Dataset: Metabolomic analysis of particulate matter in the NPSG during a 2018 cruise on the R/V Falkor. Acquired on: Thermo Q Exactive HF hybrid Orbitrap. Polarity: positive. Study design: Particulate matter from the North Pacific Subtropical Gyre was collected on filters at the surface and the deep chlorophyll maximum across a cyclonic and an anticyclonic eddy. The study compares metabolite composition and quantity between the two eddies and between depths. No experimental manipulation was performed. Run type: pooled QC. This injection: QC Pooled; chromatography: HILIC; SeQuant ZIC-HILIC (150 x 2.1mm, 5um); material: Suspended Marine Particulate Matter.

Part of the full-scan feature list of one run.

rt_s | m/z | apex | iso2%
587 | 119.069 | 4.7e4 | -
587 | 266.160 | 3.8e4 | -
588 | 168.066 | 2.8e5 | -
588 | 64.017 | 2.7e5 | -
588 | 138.055 | 2.5e5 | -
588 | 124.076 | 2.4e5 | -
588 | 202.180 | 2.3e5 | -
588 | 252.144 | 2.3e5 | -
588 | 180.999 | 2.2e5 | -
588 | 138.938 | 1.7e5 | -
588 | 272.970 | 1.7e5 | -
588 | 141.970 | 1.6e5 | -
588 | 129.103 | 1.6e5 | -
588 | 194.118 | 1.6e5 | -
588 | 70.066 | 1.6e5 | -
588 | 98.072 | 1.5e5 | -
588 | 182.996 | 1.2e5 | -
588 | 212.128 | 1.1e5 | -
588 | 125.108 | 9.4e4 | -
588 | 160.097 | 8.9e4 | -
588 | 151.087 | 8.8e4 | -
588 | 210.160 | 8.4e4 | -
588 | 148.106 | 8.2e4 | -
588 | 122.970 | 7.5e4 | -
588 | 187.144 | 6.1e4 | -
588 | 292.139 | 6.0e4 | -
588 | 237.955 | 6.0e4 | -
588 | 141.139 | 5.9e4 | -
588 | 225.208 | 5.8e4 | -
588 | 188.092 | 5.4e4 | -
588 | 100.087 | 5.3e4 | -
588 | 224.128 | 5.1e4 | -
588 | 165.114 | 5.0e4 | -
588 | 225.149 | 5.0e4 | -
588 | 280.139 | 4.5e4 | -
589 | 275.071 | 3.1e5 | -
589 | 171.102 | 2.1e5 | -
589 | 171.065 | 1.2e5 | -
589 | 125.071 | 1.2e5 | -
589 | 185.081 | 1.2e5 | -
